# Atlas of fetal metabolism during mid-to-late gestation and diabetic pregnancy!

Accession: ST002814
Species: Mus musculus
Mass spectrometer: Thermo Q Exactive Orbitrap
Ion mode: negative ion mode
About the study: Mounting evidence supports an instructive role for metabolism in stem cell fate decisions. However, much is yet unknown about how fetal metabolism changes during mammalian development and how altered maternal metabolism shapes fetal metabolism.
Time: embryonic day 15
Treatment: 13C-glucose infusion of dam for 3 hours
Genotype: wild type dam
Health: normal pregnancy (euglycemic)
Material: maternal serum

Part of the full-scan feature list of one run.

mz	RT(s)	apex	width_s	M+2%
99.044	375	1.3e5	25	-
164.037	375	1.2e5	19	-
176.055	375	1.1e5	25	-
205.070	375	1.1e5	25	-
290.087	375	7.4e4	29	-
347.057	375	3.4e4	16	-
316.979	375	3.2e4	28	-
304.100	375	2.4e4	22	-
356.118	375	1.7e4	13	-
173.956	375	1.7e4	38	-
247.081	375	1.7e4	25	-
175.023	375	1.5e4	25	-
125.059	375	1.4e4	32	-
172.956	379	1.7e5	54	-
245.113	379	9.4e4	22	-
182.955	379	9.0e4	103	-
182.956	379	8.9e4	64	-
230.995	379	6.2e4	48	-
201.123	379	5.7e4	19	-
327.055	379	5.5e4	32	-
141.015	379	4.3e4	22	-
185.005	379	3.0e4	19	-
327.158	379	3.0e4	22	-
135.023	379	2.7e4	32	-
308.994	379	2.7e4	22	-
135.024	379	2.6e4	19	-
154.946	379	2.4e4	48	-
159.039	379	1.9e4	16	-
273.027	379	1.9e4	19	-
342.117	379	1.9e4	16	-
137.985	379	1.8e4	25	-
94.976	379	1.6e4	44	-
204.086	379	1.5e4	13	-
273.015	379	1.5e4	16	-
263.076	379	1.4e4	22	-
182.990	382	1.1e5	19	-
90.970	382	6.5e4	138	-
195.074	382	5.5e4	19	-
341.120	382	5.0e4	13	-
135.046	382	3.6e4	38	-
243.122	382	3.3e4	22	-
94.989	382	3.1e4	113	-
135.070	382	3.0e4	19	-
359.097	382	2.7e4	19	-
173.117	382	1.9e4	22	-
160.948	382	1.6e4	19	-
236.172	382	1.4e4	25	-
129.999	382	1.4e4	26	-
148.060	382	1.3e4	16	-
287.051	385	2.7e5	26	-
163.023	385	1.8e5	44	-
175.060	385	7.5e4	29	-
246.004	385	6.5e4	22	-
103.002	385	4.8e4	38	-
334.990	385	4.8e4	32	-
367.064	385	4.8e4	19	-
262.122	385	4.4e4	19	-
328.124	385	4.1e4	16	-
230.015	385	3.6e4	13	-
340.984	385	2.9e4	13	-
341.036	385	2.6e4	22	-
357.066	385	2.6e4	13	-
224.081	385	2.4e4	144	-
234.004	385	1.9e4	16	-
159.028	385	1.7e4	13	-
133.013	385	1.4e4	16	-
303.057	388	3.8e5	22	-
361.062	388	1.1e5	19	-
377.057	388	1.1e5	29	-
182.934	388	9.9e4	16	-
251.002	388	8.5e4	19	-
345.067	388	6.2e4	19	-
173.081	388	4.7e4	35	-
123.900	388	4.6e4	79	-
207.050	388	4.4e4	44	-
359.083	388	4.1e4	16	-
248.059	388	3.9e4	26	-
184.931	388	3.4e4	22	-
182.973	388	3.2e4	69	-
405.151	388	2.9e4	13	-
400.089	388	2.7e4	13	-
220.991	388	2.7e4	13	-
317.072	388	2.4e4	16	-
374.057	388	1.7e4	13	-
158.081	388	1.4e4	44	-
333.067	391	4.7e5	19	14
189.002	391	4.0e5	22	-
102.054	391	3.6e5	25	-
197.021	391	3.3e5	22	-
359.047	391	2.6e5	32	-
191.055	391	2.1e5	32	-
378.107	391	1.1e5	25	-
331.052	391	6.7e4	19	-
347.083	391	4.4e4	25	-
379.011	391	3.6e4	13	-
182.976	391	3.3e4	48	-
379.028	391	2.9e4	13	-
83.762	391	2.3e4	13	-
346.990	391	2.1e4	16	-
357.030	395	4.9e5	16	-
167.042	395	2.3e5	22	-
211.000	395	8.2e4	22	-
167.005	395	6.5e4	28	-
458.021	395	5.9e4	16	-
335.116	395	5.1e4	19	-
246.960	395	4.5e4	19	-
365.048	395	4.4e4	16	-
463.018	395	3.0e4	13	-
260.729	398	5.7e5	13	-
258.732	398	4.9e5	13	-
270.945	398	4.5e5	13	-
272.943	398	4.4e5	13	-
205.036	398	4.3e5	19	-
224.978	398	3.8e5	16	-
262.727	398	3.7e5	13	-
142.916	398	3.0e5	25	-
140.918	398	3.0e5	22	-
256.734	398	1.7e5	13	-
220.775	398	1.7e5	16	-
166.963	398	1.4e5	13	-
226.975	398	1.3e5	13	-
264.725	398	1.3e5	13	-
270.926	398	1.2e5	13	-
257.077	398	6.5e4	16	-
297.989	398	4.7e4	16	-
444.958	398	4.3e4	22	-
269.961	398	3.9e4	13	-
125.034	398	3.2e4	16	-
334.888	398	3.0e4	19	-
154.016	398	2.2e4	16	-
339.023	398	1.9e4	16	-
149.044	401	4.7e5	25	-
411.081	401	3.7e5	22	-
252.883	401	3.6e5	19	-
254.881	401	3.4e5	19	-
167.045	401	2.7e5	19	-
268.928	401	1.5e5	13	-
288.997	401	1.3e5	34	-
216.953	401	8.2e4	16	-
167.034	401	7.8e4	22	-
228.970	401	6.1e4	13	-
230.968	401	5.3e4	13	-
316.002	401	5.1e4	16	-
271.959	401	4.6e4	13	-
332.858	401	4.3e4	13	-
330.860	401	4.1e4	13	-
262.995	404	5.2e5	21	-
260.997	404	5.1e5	18	-
166.996	404	4.0e5	18	-
167.012	404	3.4e5	22	-
167.014	404	3.1e5	25	-
239.114	404	2.2e5	21	-
167.078	404	2.1e5	25	-
167.026	404	1.8e5	19	-
269.014	404	1.5e5	15	-
124.013	404	1.4e5	22	-
337.003	404	1.1e5	16	-
305.044	404	9.8e4	49	-
279.003	404	8.8e4	16	-
339.000	404	8.7e4	16	-
290.990	404	8.3e4	24	-
272.053	404	8.3e4	25	-
182.824	404	7.8e4	12	-
167.002	404	7.5e4	16	-
267.017	404	7.3e4	15	-
267.991	404	6.7e4	18	-
185.020	404	5.6e4	13	-
359.156	404	5.0e4	22	-
181.070	407	3.7e5	21	-
330.917	407	2.9e5	12	-
204.993	407	2.6e5	12	-
293.053	407	2.5e5	15	-
286.911	407	2.4e5	12	-
136.876	407	2.3e5	18	-
312.907	407	2.1e5	12	-
285.044	407	2.1e5	12	-
138.874	407	2.0e5	24	-
209.933	407	2.0e5	12	-
165.836	407	2.0e5	15	-
332.914	407	1.2e5	12	-
132.866	407	1.2e5	46	-
292.003	407	9.9e4	21	-
130.956	407	9.6e4	18	-
239.003	407	9.1e4	12	-
144.868	407	8.7e4	24	-
448.130	407	8.5e4	12	-
282.118	407	7.8e4	18	-
290.005	407	7.5e4	21	-
174.039	407	7.5e4	21	-
140.871	407	7.2e4	21	-
232.923	407	7.1e4	9	-
160.023	407	6.1e4	15	-
273.108	407	4.6e4	16	-
92.926	410	5.2e5	30	-
283.029	410	4.1e5	15	-
286.069	410	3.9e5	15	-
158.032	410	3.9e5	15	-
208.985	410	3.2e5	30	-
226.011	410	3.2e5	27	-
96.943	410	3.1e5	18	-
362.026	410	2.9e5	18	-
360.028	410	2.9e5	18	-
157.056	410	2.7e5	18	-
157.012	410	2.6e5	12	-
96.977	410	2.6e5	15	-
253.102	410	2.5e5	15	-
251.095	410	2.5e5	15	-
156.983	410	2.5e5	12	-
160.060	410	2.4e5	15	-
225.064	410	2.4e5	15	-
97.003	410	2.3e5	18	-
283.113	410	2.2e5	15	-
256.112	410	2.0e5	18	-
220.057	410	1.8e5	15	-
316.079	410	1.7e5	15	-
348.086	410	1.7e5	21	-
157.086	410	1.7e5	18	-
313.055	410	1.5e5	15	-
150.885	410	1.4e5	18	-
140.008	410	1.3e5	12	-
304.015	410	1.3e5	24	-
152.882	410	1.2e5	24	-
330.018	410	1.2e5	18	-
273.100	410	1.2e5	18	-
332.016	410	1.1e5	15	-
282.032	410	1.1e5	18	-
96.994	410	1.1e5	18	-
361.006	410	1.1e5	12	-
98.939	410	1.1e5	21	-
650.136	410	1.1e5	18	-
365.118	410	1.1e5	9	-
288.066	410	9.8e4	12	-
289.079	410	9.7e4	12	-
110.974	410	9.4e4	15	-
190.034	410	9.2e4	15	-
190.050	410	8.9e4	24	-
306.011	410	8.7e4	27	-
198.953	410	8.4e4	12	-
96.955	410	8.2e4	15	-
117.029	410	7.6e4	12	-
134.863	410	7.5e4	33	-
236.076	410	7.5e4	12	-
96.964	410	6.8e4	18	-
211.972	410	6.5e4	21	-
194.009	410	6.4e4	12	-
187.090	410	6.0e4	25	-
290.998	410	5.8e4	40	-
201.075	410	4.7e4	18	-
189.075	410	4.7e4	24	-
245.042	413	5.3e5	15	33
319.005	413	5.0e5	15	39
94.923	413	4.6e5	30	-
344.074	413	3.8e5	12	-
176.825	413	3.8e5	24	-
275.053	413	3.3e5	18	-
173.007	413	3.1e5	30	-
351.056	413	2.7e5	21	-
218.939	413	2.1e5	24	-
154.026	413	1.8e5	12	-
72.942	413	1.7e5	18	-
216.068	413	1.6e5	27	-
176.008	413	1.5e5	12	-
252.098	413	1.4e5	12	-
189.087	413	1.3e5	36	-
318.009	413	1.3e5	12	-
228.007	413	1.3e5	21	-
326.063	413	1.2e5	12	-
220.936	413	1.1e5	21	-
206.029	413	1.1e5	33	-
353.053	413	9.8e4	15	-
98.991	413	9.7e4	21	-
175.827	413	9.1e4	21	-
142.997	413	9.0e4	54	-
285.119	413	8.4e4	12	-
108.900	413	8.3e4	24	-
70.944	413	8.1e4	15	-
235.045	413	7.6e4	15	-
257.053	413	7.6e4	18	-
188.091	413	6.3e4	15	-
186.087	413	5.5e4	15	-
170.856	413	5.3e4	15	-
349.031	413	4.9e4	12	-
338.061	413	4.5e4	12	-
170.808	413	4.3e4	21	-
203.066	416	4.1e5	21	-
133.050	416	3.5e5	27	-
217.062	416	2.7e5	21	-
299.023	416	2.7e5	15	-
96.980	416	2.6e5	15	-
306.099	416	2.4e5	15	-
117.018	416	2.1e5	64	-
185.011	416	1.5e5	15	-
221.060	416	1.5e5	24	-
72.008	416	1.5e5	12	-
277.050	416	1.2e5	21	-
210.982	416	9.8e4	30	-
221.067	416	8.3e4	30	-
102.018	416	8.0e4	60	-
295.052	416	7.4e4	24	-
181.027	416	5.7e4	24	-
275.045	416	5.7e4	43	-
230.005	416	5.3e4	21	-
347.073	416	5.1e4	27	-
262.986	419	4.9e5	21	-
298.113	419	4.1e5	42	14
261.991	419	3.6e5	21	-
263.989	419	3.5e5	21	-
274.976	419	2.5e5	12	-
276.974	419	2.0e5	12	-
263.998	419	1.9e5	21	-
363.078	419	1.8e5	12	-
265.996	419	1.5e5	18	-
118.083	419	1.2e5	15	-
98.954	419	1.1e5	30	-
146.865	419	7.4e4	24	-
142.049	419	7.2e4	48	-
251.916	419	7.2e4	12	-
206.048	419	6.6e4	24	-
448.037	419	5.5e4	21	-
203.074	419	5.0e4	12	-
403.052	422	3.8e5	15	-
392.111	422	3.1e5	12	-
96.957	422	3.1e5	27	-
215.045	422	2.9e5	30	-
402.103	422	2.2e5	12	-
393.114	422	2.1e5	12	-
196.063	422	2.0e5	27	-
221.138	422	1.9e5	33	-
215.055	422	1.9e5	30	-
118.035	422	1.5e5	15	-
261.027	422	1.2e5	21	-
183.028	422	9.7e4	95	-
161.007	422	9.4e4	46	-
134.893	422	9.1e4	27	-
255.046	422	7.9e4	21	-
159.065	422	7.3e4	30	-
212.019	422	7.2e4	12	-
387.076	422	6.5e4	12	-
195.041	425	5.1e5	18	-
215.069	425	3.9e5	21	-
381.133	425	3.5e5	18	14
115.002	425	3.0e5	48	-
369.083	425	2.6e5	12	-
215.074	425	2.4e5	24	-
298.986	425	2.3e5	27	-
388.123	425	2.3e5	18	-
378.123	425	2.2e5	18	-
221.016	425	2.2e5	30	-
115.029	425	2.2e5	15	-
223.055	425	2.0e5	33	-
398.097	425	1.9e5	12	-
345.102	425	1.6e5	21	-
392.128	425	9.8e4	18	-
96.980	425	9.5e4	12	-
220.967	425	8.9e4	21	-
229.082	425	7.1e4	33	-
178.042	425	6.5e4	21	-
221.096	425	5.3e4	18	-
194.979	428	3.5e5	24	-
91.029	428	3.3e5	12	-
214.988	428	3.3e5	15	-
217.066	428	3.0e5	30	-
352.092	428	2.1e5	18	-
221.090	428	1.9e5	21	-
280.063	428	1.8e5	15	-
195.031	428	1.6e5	21	-
217.074	428	1.3e5	27	-
170.056	428	1.3e5	30	-
216.985	428	1.2e5	24	-
403.080	428	1.1e5	15	-
144.005	428	1.1e5	39	-
295.006	428	9.9e4	24	-
221.007	428	7.9e4	18	-
165.063	428	7.2e4	15	-
218.077	428	5.9e4	24	-
181.964	431	4.9e5	12	-
216.994	431	3.4e5	30	-
282.064	431	2.3e5	21	-
217.018	431	1.9e5	27	-
293.009	431	1.8e5	27	-
166.037	431	1.6e5	12	-
359.108	431	1.4e5	15	-
337.099	431	8.3e4	12	-
318.094	431	8.0e4	12	-
221.042	434	5.6e5	36	-
215.023	434	5.3e5	33	-
214.951	434	3.8e5	33	-
282.050	434	3.5e5	18	-
215.017	434	3.0e5	33	-
79.955	434	2.7e5	12	-
103.029	434	2.5e5	15	-
215.051	434	2.4e5	15	-
221.086	434	2.3e5	30	-
281.026	434	2.2e5	18	-
121.040	434	2.0e5	15	-
221.063	434	1.9e5	24	-
141.015	434	1.3e5	27	-
225.053	434	1.2e5	33	-
217.049	434	9.6e4	18	-
217.006	434	8.3e4	27	-
